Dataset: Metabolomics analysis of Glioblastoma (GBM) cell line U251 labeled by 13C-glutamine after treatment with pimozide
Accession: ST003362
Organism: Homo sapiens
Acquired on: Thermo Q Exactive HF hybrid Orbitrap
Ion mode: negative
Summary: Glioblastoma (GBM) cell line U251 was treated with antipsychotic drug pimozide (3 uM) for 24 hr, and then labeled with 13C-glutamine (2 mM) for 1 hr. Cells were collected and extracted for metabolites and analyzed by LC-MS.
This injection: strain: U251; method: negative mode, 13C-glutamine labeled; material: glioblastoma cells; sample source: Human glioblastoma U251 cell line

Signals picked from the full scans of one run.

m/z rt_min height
186.045 1.67 1.5e6
405.026 1.67 1.3e6
187.072 1.67 1.3e6
116.072 1.68 4.4e6
808.123 1.68 2.4e6
257.027 1.68 2.6e6
662.101 1.68 1.0e7
201.038 1.68 7.1e6
540.053 1.68 2.2e6
187.001 1.68 1.4e6
148.044 1.69 5.6e6
306.076 1.69 1.9e8
613.160 1.70 7.9e6
328.058 1.70 5.8e6
404.053 1.70 2.7e6
217.083 1.73 6.1e6
129.019 1.75 3.0e6
147.030 1.75 2.0e7
157.012 1.78 2.6e6
191.020 1.90 1.5e8
111.009 1.90 6.0e6
221.082 2.19 1.2e7
253.083 2.20 1.5e6
242.176 2.23 1.0e7
174.041 2.28 4.1e6
214.145 2.38 1.9e6
147.030 2.42 5.3e6
128.035 2.43 3.6e7
306.076 2.53 2.7e7
173.009 2.53 8.7e6
129.019 2.53 2.6e6
231.014 2.64 1.3e6
115.004 2.64 1.7e7
186.114 2.83 2.1e6
115.004 2.86 8.5e6
162.839 2.98 1.9e6
160.842 2.98 2.0e6
188.056 3.03 2.7e6
128.035 3.08 2.3e7
288.876 3.11 3.0e6
195.811 3.31 3.9e6
199.805 3.31 2.2e6
197.808 3.39 4.8e6
277.860 3.43 1.8e6
117.019 3.43 1.4e7
279.857 3.46 1.6e6
257.819 3.48 1.7e6
255.822 3.48 1.7e6
180.067 3.66 9.2e6
188.056 3.66 4.3e6
320.062 3.78 2.0e7
302.051 3.78 4.6e6
191.020 3.78 2.4e6
231.931 3.78 1.6e6
168.067 3.84 1.6e6
105.960 3.98 3.1e6
113.003 3.99 8.5e6
112.006 3.99 2.0e6
248.973 4.00 5.1e6
130.051 4.02 1.5e6
180.067 4.04 1.7e7
265.147 4.12 2.3e6
135.971 4.14 1.4e7
162.982 4.14 2.6e6
130.087 4.15 6.3e6
144.992 4.24 1.9e6
112.986 4.24 3.3e7
68.996 4.24 5.8e6
182.988 4.26 1.8e6
320.062 4.27 1.6e7
302.051 4.27 3.8e6
100.961 4.27 3.6e6
129.019 4.27 1.4e6
115.921 4.41 3.8e6
190.054 4.47 4.0e6
182.989 4.48 2.8e6
116.928 4.49 4.9e6
144.923 4.50 5.3e6
235.926 4.51 2.0e6
100.934 4.51 7.9e6
171.947 4.54 1.8e6
99.926 4.55 9.1e6
129.056 4.56 2.5e7
201.038 4.59 1.5e6
186.045 4.60 1.6e6
89.024 4.60 6.5e8
231.967 4.60 3.3e6
219.033 4.60 1.6e6
243.968 4.60 4.1e7
187.042 4.60 6.4e6
155.952 4.60 2.1e6
199.805 4.61 1.5e6
197.808 4.61 3.2e6
195.811 4.61 2.6e6
91.029 4.61 4.0e6
188.949 4.61 2.0e6
87.009 4.62 2.0e6
241.973 4.62 2.2e6
202.108 4.63 1.4e6
99.926 4.69 1.1e7
85.004 4.69 9.7e6
235.926 4.70 2.0e6
171.947 4.70 1.5e6
115.921 4.70 1.4e6
144.923 4.70 1.6e6
241.144 4.71 1.4e6
188.093 4.72 1.9e6
236.093 4.72 2.3e6
149.995 4.73 2.5e6
130.051 4.73 3.1e6
113.003 4.73 2.6e6
159.066 4.73 1.7e6
115.040 4.73 2.2e7
248.973 4.73 8.1e6
265.147 4.73 1.5e6
145.051 4.74 2.2e6
130.993 4.74 1.4e6
162.982 4.74 1.8e6
131.035 4.76 3.8e6
144.992 4.76 1.7e6
135.971 4.76 2.3e6
112.986 4.78 6.1e7
68.996 4.78 1.1e7
226.978 4.78 3.1e6
332.096 4.79 5.7e6
165.019 4.80 7.9e6
121.029 4.80 2.2e6
160.062 4.80 1.9e6
133.051 4.80 1.4e6
218.103 4.81 1.2e8
281.099 4.81 1.3e7
437.214 4.81 1.3e7
318.028 4.81 4.7e6
61.988 4.82 7.9e6
99.926 4.84 4.4e6
100.934 4.84 5.8e6
100.961 4.85 2.4e6
144.923 4.86 3.9e6
115.921 4.86 2.8e6
181.051 4.89 1.7e6
117.019 4.90 5.6e7
216.944 4.90 3.2e6
73.029 4.90 2.3e6
75.009 4.91 1.4e6
87.009 4.93 3.6e6
153.982 4.94 3.1e6
255.822 4.98 2.1e6
257.819 4.98 2.0e6
161.046 5.00 6.9e6
128.035 5.05 7.1e7
227.960 5.05 3.2e6
257.077 5.05 1.6e6
146.046 5.09 2.0e6
61.988 5.11 3.4e7
243.899 5.11 8.4e6
353.048 5.11 3.3e6
245.894 5.11 2.9e6
241.899 5.11 2.6e6
187.942 5.15 1.9e6
87.009 5.16 5.9e7
275.957 5.16 1.9e6
255.822 5.21 1.8e6
257.819 5.22 1.8e6
151.026 5.26 1.3e6
312.094 5.28 5.6e6
243.062 5.29 2.2e6
279.038 5.30 2.8e6
218.067 5.30 1.5e6
173.009 5.41 2.4e7
129.019 5.41 6.1e6
190.072 5.41 2.1e6
111.009 5.41 1.7e6
315.833 5.53 1.4e6
145.014 5.53 1.7e6
194.906 5.56 2.8e6
134.047 5.57 1.5e6
80.917 5.63 2.9e6
301.769 5.64 2.1e6
345.719 5.64 1.8e6
299.771 5.64 1.3e6
78.919 5.64 2.8e6
147.030 5.71 1.3e7
146.046 5.71 6.2e6
129.019 5.71 2.1e6
188.056 5.72 5.6e6
166.018 5.74 4.8e6
315.833 5.77 2.3e6
255.822 5.78 1.1e7
257.819 5.78 1.1e7
259.815 5.78 3.4e6
197.808 5.78 2.2e6
195.811 5.79 1.7e6
164.072 5.82 4.4e7
231.931 5.82 4.0e6
226.985 5.82 2.4e6
224.989 5.82 1.7e6
191.020 5.82 1.7e6
134.895 5.82 2.7e6
159.030 5.82 1.6e6
259.815 5.87 8.8e6
162.839 5.87 1.7e6
255.822 5.87 2.8e7
257.819 5.87 2.6e7
197.808 5.87 1.5e7
195.811 5.87 1.2e7
256.822 5.87 1.9e6
258.818 5.87 1.8e6
253.826 5.87 1.7e6
201.802 5.87 1.5e6
219.845 5.87 1.4e6
160.842 5.88 1.8e6
315.833 5.88 2.1e6
243.062 5.91 1.6e6
226.985 5.91 1.6e6
130.087 5.93 1.3e7
174.041 5.93 1.1e7
147.012 5.93 3.9e6
149.008 5.93 2.6e6
255.822 5.98 7.1e6
257.819 5.98 6.9e6
259.815 5.98 2.3e6
203.082 6.01 8.1e6
140.986 6.04 2.2e6
115.004 6.05 3.9e6
331.947 6.05 2.5e6
133.014 6.06 7.4e7
130.087 6.06 1.1e7
115.040 6.06 1.7e6
255.822 6.09 1.2e7
257.819 6.09 1.2e7
259.815 6.09 4.1e6
257.878 6.09 2.0e6
217.083 6.14 3.3e6
197.808 6.16 1.8e8
195.811 6.16 1.5e8
199.805 6.16 8.2e7
193.816 6.16 9.0e6
203.799 6.17 1.4e6
201.802 6.17 1.7e7
198.808 6.17 3.8e6
196.811 6.17 3.2e6
148.044 6.18 5.9e6
226.985 6.19 1.7e6
191.020 6.19 1.6e6
318.060 6.19 1.5e6
260.965 6.19 2.5e6
174.840 6.21 3.3e6
144.030 6.22 2.7e6
172.842 6.24 3.4e6
219.077 6.28 3.9e6
256.822 6.30 1.7e6
258.818 6.30 1.6e6
255.822 6.31 2.5e7
257.819 6.31 2.4e7
259.815 6.31 7.9e6
253.826 6.31 1.5e6
245.043 6.35 1.3e6
133.014 6.35 3.1e7
217.029 6.35 8.5e6
167.021 6.36 4.5e6
115.004 6.36 1.5e6
215.033 6.36 2.6e7
134.018 6.36 1.5e6
204.043 6.36 5.8e6
168.067 6.36 2.2e7
150.056 6.36 2.2e6
116.072 6.37 1.7e6
302.966 6.37 6.4e6
288.908 6.37 2.1e6
362.933 6.37 1.3e6
304.962 6.38 1.5e6
226.985 6.38 4.6e6
286.911 6.38 2.6e6
208.934 6.39 2.0e7
209.934 6.39 2.0e6
210.931 6.39 1.1e7
260.965 6.39 9.3e6
224.989 6.39 6.4e6
305.017 6.39 2.2e6
212.927 6.39 1.7e6
258.056 6.41 1.8e6
256.059 6.42 5.4e6
155.866 6.42 5.2e6
207.836 6.42 2.5e6
135.895 6.42 2.1e6
153.869 6.43 7.5e6
205.840 6.43 2.7e6
338.943 6.43 2.2e6
191.020 6.43 2.5e6
114.056 6.43 1.5e6
100.933 6.43 1.4e6
134.895 6.44 1.8e7
132.868 6.44 1.4e6
160.842 6.46 8.0e7
162.839 6.46 7.4e7
218.067 6.46 2.4e7
136.892 6.46 6.5e6
158.847 6.46 4.6e6
166.833 6.46 2.5e6
194.906 6.46 1.9e6
188.056 6.46 1.1e7
161.842 6.46 1.8e6
182.989 6.49 1.5e6
217.048 6.50 1.8e7
181.072 6.50 1.8e6
147.030 6.54 3.3e6
145.014 6.56 1.1e8
101.024 6.56 2.6e7
332.696 6.58 1.3e7
334.694 6.58 1.0e7
256.767 6.58 7.4e6
330.699 6.58 6.9e6
406.629 6.58 5.3e6
408.626 6.58 5.2e6
336.691 6.58 4.9e6
482.558 6.58 3.9e6
410.623 6.58 3.1e6
484.555 6.58 2.7e6
262.758 6.58 2.2e6
404.632 6.58 2.2e6
558.489 6.59 1.8e6
258.764 6.59 1.1e7
260.761 6.59 6.9e6
118.931 6.59 6.0e6
480.561 6.59 3.0e6
120.928 6.59 2.1e6
556.491 6.59 2.0e6
128.959 6.59 2.0e6
554.494 6.59 1.4e6
184.832 6.60 1.3e7
182.834 6.60 1.2e7
338.688 6.60 1.3e6
108.902 6.60 1.3e8
110.899 6.60 9.6e7
112.896 6.60 2.0e7
186.829 6.60 5.3e6
80.975 6.62 2.9e6
82.972 6.62 1.4e6
92.928 6.63 1.4e7
94.925 6.63 1.0e7
96.922 6.63 1.7e6
61.988 6.64 3.3e6
208.934 6.64 1.4e7
210.931 6.64 7.2e6
224.989 6.64 2.3e6
209.934 6.64 1.6e6
286.911 6.64 1.6e6
215.033 6.65 1.0e8
174.041 6.65 2.4e7
152.996 6.65 4.9e6
260.965 6.65 3.0e6
287.052 6.65 1.4e6
153.869 6.65 4.2e6
155.866 6.65 2.7e6
174.840 6.65 3.8e6
172.842 6.65 3.6e6
197.808 6.66 1.9e8
195.811 6.66 1.6e8
199.805 6.66 9.0e7
193.816 6.66 9.4e6
198.808 6.66 4.1e6
196.811 6.66 3.1e6
180.067 6.66 2.3e6
203.799 6.66 1.5e6
255.822 6.70 3.0e7
259.815 6.70 9.3e6
258.818 6.70 1.9e6
253.826 6.70 1.7e6
219.845 6.70 1.3e6
257.819 6.70 2.8e7
256.822 6.71 2.1e6
133.014 6.74 9.4e7
115.004 6.74 4.9e6
134.865 6.74 2.3e6
208.934 6.76 2.3e6
135.030 6.77 8.7e6
215.033 6.78 3.1e7
179.056 6.78 8.2e6
225.061 6.78 6.4e6
89.024 6.79 6.4e6
85.004 6.81 8.3e6
147.012 6.82 2.5e6
140.986 6.82 4.2e6
172.958 6.84 1.5e6
130.051 6.84 1.5e6
102.957 6.85 2.3e6
198.049 6.85 7.4e6
130.062 6.85 4.7e6
88.040 6.85 3.5e6
263.097 6.86 2.4e6
214.023 6.86 2.0e6
128.959 6.86 4.2e7
142.975 6.86 9.2e6
280.908 6.86 3.7e6
196.947 6.86 3.6e6
294.923 6.86 2.9e6
376.926 6.86 1.9e6
378.885 6.86 1.5e6
446.872 6.86 1.5e6
514.859 6.86 1.4e6
